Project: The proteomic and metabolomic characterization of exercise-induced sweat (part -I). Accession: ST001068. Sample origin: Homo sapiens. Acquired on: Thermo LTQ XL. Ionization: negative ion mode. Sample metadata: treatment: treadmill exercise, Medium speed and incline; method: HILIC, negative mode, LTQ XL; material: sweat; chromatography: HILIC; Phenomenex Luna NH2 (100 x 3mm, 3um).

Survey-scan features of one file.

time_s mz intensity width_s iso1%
8 129.056 2.7e4 5 -
9 186.800 3.1e4 6 -
14 193.054 4.2e4 12 -
17 186.810 3.5e4 3 -
18 193.054 3.0e4 5 -
18 186.799 2.4e4 2 -
22 186.804 3.4e4 2 -
25 121.030 2.5e4 2 -
25 193.054 3.3e4 8 -
25 247.041 2.3e4 3 -
26 186.809 2.2e4 1 -
32 186.795 2.8e4 2 -
34 265.149 6.6e4 1 -
34 187.042 1.7e6 5 7
34 186.046 4.3e5 5 -
34 186.823 2.8e4 3 -
36 325.185 8.0e4 1 -
36 293.177 3.2e4 1 -
36 311.169 1.1e5 2 -
37 391.234 2.6e5 1 23
37 329.233 7.8e4 2 -
37 297.154 6.7e4 2 -
37 206.014 5.3e4 1 -
38 184.073 2.9e5 1 -
38 363.203 1.9e5 2 -
38 257.071 6.7e4 3 -
38 138.031 3.6e4 1 -
38 335.172 2.3e5 1 -
38 325.142 5.2e4 1 -
39 201.114 1.3e5 1 -
39 186.802 2.9e4 2 -
39 187.098 2.3e5 1 -
39 179.058 1.2e5 2 -
40 129.020 4.8e4 2 -
40 124.985 1.4e5 3 -
40 115.004 1.1e5 3 -
40 241.899 4.2e4 2 -
41 146.967 2.9e5 3 -
41 231.944 3.2e4 1 -
41 107.994 1.3e5 2 -
42 129.976 3.0e4 4 -
42 121.029 2.9e4 1 -
43 184.072 3.6e4 2 -
43 133.992 8.1e4 2 -
43 129.056 3.6e4 26 -
44 100.962 3.5e4 3 -
44 128.961 3.2e4 1 -
45 137.011 3.2e4 1 -
46 173.009 3.4e4 3 -
46 145.051 3.0e4 2 -
47 137.036 3.9e6 3 7
47 186.808 3.5e4 1 -
47 216.962 9.9e4 3 -
47 218.960 9.1e4 3 -
47 200.032 4.9e4 4 -
48 143.035 3.2e4 2 -
48 295.058 8.0e4 2 -
49 173.009 4.0e4 3 -
49 124.925 5.4e4 3 -
50 349.042 3.6e4 3 -
51 144.993 2.4e4 3 -
51 226.998 5.8e4 3 -
51 157.015 2.6e6 3 8
51 113.025 1.6e6 2 5
51 103.004 1.2e5 3 -
52 131.036 2.3e5 2 -
52 112.017 5.8e4 2 -
52 191.020 3.7e4 2 -
53 219.015 3.6e4 2 -
53 186.810 3.4e4 3 -
53 129.056 4.4e5 4 7
53 117.056 2.8e5 3 -
53 247.041 5.1e4 6 -
53 257.070 1.4e5 5 -
53 135.031 7.6e4 4 -
53 163.062 6.1e4 4 -
53 163.040 5.5e4 4 -
54 193.054 8.9e4 4 -
54 201.035 4.5e4 4 -
54 115.041 5.4e5 2 -
54 106.042 3.0e5 5 -
54 209.067 2.7e5 4 -
54 100.961 6.8e4 8 -
54 137.009 3.2e4 3 -
55 199.038 1.5e5 4 -
55 171.067 6.3e4 2 -
56 117.020 4.3e6 2 4
56 147.031 5.0e4 2 -
58 186.814 2.9e4 2 -
59 186.794 2.3e4 1 -
60 186.827 2.8e4 3 -
61 103.041 1.4e5 3 -
63 202.109 7.8e4 4 -
63 135.031 3.1e4 2 -
66 151.027 3.2e4 4 -
66 205.024 9.1e4 2 -
67 137.036 1.3e7 3 6
67 183.042 1.7e6 3 6
67 225.052 5.5e4 2 -
68 175.010 1.1e5 3 -
